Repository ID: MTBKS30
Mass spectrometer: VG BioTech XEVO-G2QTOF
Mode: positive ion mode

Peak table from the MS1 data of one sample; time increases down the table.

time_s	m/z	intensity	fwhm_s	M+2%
267	209.151	3.3e2	4	-
267	186.960	2.0e2	3	-
267	426.151	1.2e2	1	-
268	182.986	2.7e2	2	-
268	149.041	1.6e2	1	-
268	111.521	1.6e2	1	-
268	593.293	1.4e2	1	-
268	933.264	2.2e2	3	-
268	121.103	1.2e2	1	-
268	130.007	1.3e2	4	-
268	195.141	1.2e2	2	-
268	163.038	2.5e2	8	-
269	184.987	1.8e2	3	-
269	149.044	2.5e2	3	-
269	549.219	1.6e2	3	-
269	711.277	2.6e2	2	-
269	112.015	2.4e2	4	-
269	113.960	1.2e2	1	-
269	171.996	1.9e2	2	-
269	409.152	1.8e2	1	-
269	459.291	1.7e2	3	-
269	90.504	1.5e2	1	-
269	171.992	1.5e2	1	-
269	711.239	1.2e2	2	-
269	184.979	1.2e2	2	-
270	181.122	2.0e2	1	-
270	711.257	1.5e2	2	-
270	648.221	1.2e2	2	-
270	133.101	3.1e2	2	-
270	137.098	2.0e2	1	-
270	154.992	2.2e2	1	-
270	89.506	1.8e2	1	-
270	197.114	1.6e2	2	-
270	111.983	1.4e2	1	-
270	147.930	1.5e2	2	-
270	593.295	1.4e2	3	-
271	112.018	3.8e2	3	-
271	711.269	2.5e2	1	-
271	594.306	2.4e2	2	-
271	585.232	1.7e2	2	-
271	576.315	3.9e2	1	-
271	381.138	3.3e2	3	-
271	111.521	1.7e2	2	-
271	469.261	1.4e2	3	-
271	171.992	3.0e2	1	-
271	411.183	3.0e2	2	-
271	175.146	3.0e2	2	-
271	739.342	2.5e2	2	-
271	158.000	1.9e2	2	-
271	109.101	1.8e2	2	-
271	202.949	1.4e2	3	-
271	594.318	1.2e2	3	-
271	119.086	2.0e2	3	-
272	199.986	2.3e2	3	-
272	810.351	1.6e2	1	-
272	449.116	1.4e2	2	-
273	163.036	1.4e2	2	-
273	186.959	2.4e2	3	-
273	154.992	1.8e2	2	-
273	184.985	1.3e2	2	-
273	207.068	1.3e2	1	-
273	125.095	1.6e2	4	-
273	169.088	1.6e2	2	-
273	713.271	1.5e2	2	-
273	195.140	2.9e2	1	-
273	113.965	1.5e2	1	-
273	592.316	1.4e2	2	-
273	125.098	1.3e2	3	-
274	365.144	2.3e2	3	-
274	583.223	3.5e2	6	-
274	182.990	1.4e2	3	-
274	381.146	1.2e2	1	-
274	186.954	3.1e2	4	-
274	569.246	2.0e2	2	-
274	181.119	1.7e2	1	-
274	593.286	1.4e2	2	-
274	139.112	1.3e2	4	-
274	128.950	3.6e2	2	-
274	624.298	3.1e2	2	-
274	567.230	2.4e2	1	-
274	159.066	2.1e2	1	-
274	130.007	1.4e2	1	-
274	624.282	3.6e2	3	-
274	169.973	2.4e2	2	-
274	810.367	1.5e2	2	-
274	141.955	1.4e2	2	-
274	443.313	1.9e2	2	-
274	154.988	1.5e2	1	-
274	550.233	1.2e2	2	-
275	163.039	2.2e2	5	-
275	574.275	1.8e2	3	-
275	592.304	3.4e2	1	-
275	184.986	2.2e2	2	-
275	167.064	1.5e2	2	-
275	167.068	1.4e2	2	-
275	567.207	1.2e2	1	-
275	191.141	1.3e2	2	-
276	177.053	1.7e2	2	-
276	422.205	2.8e2	2	-
276	547.204	2.7e2	2	-
277	130.963	2.9e2	3	-
277	236.142	2.5e2	4	-
277	423.204	1.9e2	2	-
279	572.262	1.5e2	5	-
279	125.092	1.8e2	3	-
279	186.960	2.5e2	5	-
279	199.990	2.1e2	1	-
279	184.983	1.8e2	4	-
279	119.086	1.3e2	2	-
279	243.087	3.2e2	3	-
279	169.974	2.8e2	4	-
279	175.148	1.6e2	5	-
279	451.248	1.6e2	4	-
279	576.291	1.3e2	2	-
279	171.147	1.2e2	1	-
279	459.301	2.7e2	4	-
279	211.135	1.5e2	7	-
279	89.505	1.2e2	4	-
280	567.232	3.5e2	4	-
280	154.990	2.2e2	3	-
280	182.984	2.3e2	8	-
280	610.298	1.5e2	1	-
280	397.129	1.4e2	2	-
280	594.307	1.3e2	5	-
280	143.107	1.6e2	4	-
280	130.010	1.2e2	2	-
281	459.289	2.3e2	2	-
281	171.101	1.5e2	4	-
281	223.989	1.4e2	1	-
281	90.507	1.3e2	2	-
281	141.959	1.2e2	7	-
281	90.504	1.7e2	2	-
281	195.138	1.3e2	1	-
281	592.300	3.4e2	2	-
281	423.287	2.6e2	1	-
281	207.066	1.4e2	1	-
282	608.288	2.0e2	2	-
282	158.006	1.4e2	1	-
282	471.274	1.4e2	2	-
282	163.041	2.0e2	2	-
282	102.033	1.8e2	7	-
282	592.283	1.7e2	1	-
282	534.239	1.6e2	1	-
282	197.115	1.6e2	1	-
282	441.297	2.6e2	3	-
282	125.097	2.1e2	4	-
282	738.340	1.5e2	2	-
282	211.138	1.3e2	2	-
282	327.245	1.2e2	1	-
282	169.975	3.0e2	2	-
282	534.218	2.6e2	1	-
282	365.143	2.4e2	1	-
282	143.073	1.9e2	1	-
282	408.253	1.5e2	1	-
282	327.232	2.4e2	4	-
282	435.259	2.3e2	1	-
282	211.133	1.7e2	1	-
283	181.121	1.7e2	2	-
283	453.266	3.0e2	1	-
283	330.136	3.0e2	1	-
283	345.240	1.7e2	1	-
283	409.170	3.0e2	3	-
283	327.228	2.4e2	2	-
283	567.227	2.2e2	1	-
283	171.993	1.8e2	3	-
283	169.086	3.7e2	1	-
283	128.950	3.6e2	2	-
283	143.069	2.7e2	1	-
283	157.999	1.6e2	2	-
283	177.056	1.6e2	2	-
283	183.138	1.4e2	2	-
283	188.956	1.2e2	2	-
283	89.507	1.2e2	11	-
283	457.210	3.9e2	1	-
283	533.213	3.9e2	1	-
283	737.341	2.4e2	3	-
284	153.126	1.9e2	4	-
284	155.108	1.7e2	1	-
284	435.263	1.6e2	1	-
284	169.978	3.6e2	11	-
284	197.115	1.5e2	1	-
284	365.141	1.4e2	3	-
284	335.122	2.1e2	1	-
284	487.270	1.5e2	1	-
284	552.228	1.3e2	2	-
284	381.144	1.2e2	2	-
284	427.322	2.1e2	1	-
284	209.147	1.9e2	2	-
284	574.276	1.7e2	2	-
284	551.237	3.9e2	1	-
284	133.102	2.7e2	1	-
284	567.236	1.4e2	2	-
284	267.170	1.4e2	1	-
284	407.251	2.9e2	1	-
284	458.208	1.9e2	2	-
284	149.933	1.5e2	1	-
285	439.189	2.7e2	2	-
285	181.122	1.5e2	2	-
285	163.042	1.3e2	2	-
285	186.960	2.4e2	1	-
